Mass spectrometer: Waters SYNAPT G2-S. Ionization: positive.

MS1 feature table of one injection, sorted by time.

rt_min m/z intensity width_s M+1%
13.02 797.624 6.7e2 4 33
13.02 954.714 5.6e2 3 73
13.04 767.658 9.2e2 4 -
13.04 1131.787 5.5e2 24 -
13.04 912.738 6.0e2 6 -
13.05 229.086 9.2e2 20 -
13.05 546.405 6.8e2 2 -
13.05 228.232 6.2e2 5 -
13.05 790.554 7.8e2 7 -
13.05 672.525 6.5e2 4 -
13.05 493.390 7.1e2 5 -
13.06 929.718 7.1e2 3 -
13.07 927.719 9.5e2 10 -
13.07 403.321 6.5e2 9 43
13.07 618.619 6.5e2 5 -
13.08 631.622 5.6e2 9 -
13.13 512.415 9.6e2 10 -
13.13 413.266 5.9e2 6 -
13.13 579.323 5.5e2 8 -
13.15 611.350 2.0e3 7 -
13.15 251.047 1.2e3 8 -
13.15 941.702 6.4e2 2 -
13.17 928.710 1.3e3 12 -
13.17 792.669 8.8e2 15 -
13.17 954.725 7.5e2 2 -
13.17 468.390 9.2e2 3 -
13.17 333.337 5.8e2 5 -
13.17 600.468 8.5e2 2 -
13.18 402.357 8.4e2 9 -
13.18 451.364 5.8e2 6 -
13.18 766.661 1.4e3 2 -
13.18 400.379 6.7e2 3 -
13.19 771.609 6.9e2 1 -
13.20 792.681 7.9e2 2 -
13.20 910.719 6.5e2 2 -
13.20 911.728 1.3e3 10 -
13.20 319.284 6.7e2 5 -
13.21 424.364 5.6e2 8 -
13.21 767.659 1.0e3 13 28
13.21 927.706 6.9e2 2 -
13.22 297.239 5.5e2 3 -
13.22 407.337 9.2e2 6 -
13.22 393.299 6.5e2 8 -
13.22 767.651 7.2e2 1 -
13.22 930.734 6.5e2 3 -
13.22 468.385 6.2e2 1 -
13.23 341.267 7.0e2 7 -
13.23 943.716 6.0e2 3 -
13.24 556.443 9.3e2 5 -
13.24 363.310 1.3e3 6 -
13.25 927.720 1.1e3 1 -
13.25 955.724 5.5e2 2 -
13.26 286.338 6.2e2 3 -
13.26 578.519 5.8e2 6 -
13.28 909.715 1.0e3 7 -
13.28 885.718 7.4e2 2 -
13.29 240.235 7.2e2 2 -
13.29 618.617 5.5e2 13 -
13.29 782.649 6.3e2 2 -
13.29 611.340 6.0e2 2 -
13.29 787.606 5.8e2 2 -
13.30 928.723 9.5e2 2 -
13.30 941.697 6.2e2 2 -
13.30 925.709 6.0e2 14 -
13.32 369.351 6.8e2 6 -
13.32 594.341 8.3e2 1 22
13.32 911.721 8.8e2 5 -
13.33 493.388 7.9e2 1 -
13.33 929.707 6.5e2 3 -
13.33 631.565 6.9e2 6 -
13.33 365.277 5.8e2 14 -
13.34 593.338 1.6e3 7 -
13.34 792.672 9.1e2 4 -
13.34 605.606 8.2e2 15 -
13.34 797.624 5.9e2 6 -
13.34 911.737 9.0e2 1 -
13.35 925.679 5.9e2 1 -
13.35 584.474 5.6e2 3 -
13.38 240.232 9.3e2 8 -
13.38 400.382 7.2e2 3 -
13.39 911.732 1.1e3 4 57
13.39 384.335 6.1e2 10 -
13.39 929.720 1.3e3 7 -
13.39 885.721 5.6e2 9 -
13.41 767.653 7.4e2 7 45
13.41 912.733 7.3e2 6 60
13.41 605.604 7.4e2 3 -
13.41 787.581 6.5e2 2 36
13.42 603.535 5.7e2 5 -
13.42 1131.789 5.7e2 3 -
13.42 955.731 6.1e2 6 -
13.43 615.492 5.7e2 5 -
13.44 407.339 6.8e2 3 -
13.45 369.351 8.1e2 16 37
13.45 929.708 7.3e2 3 50
13.46 911.739 6.7e2 2 -
13.46 913.748 5.9e2 6 -
13.47 927.714 1.0e3 2 -
13.47 182.191 1.3e3 28 -
13.47 928.723 1.2e3 3 -
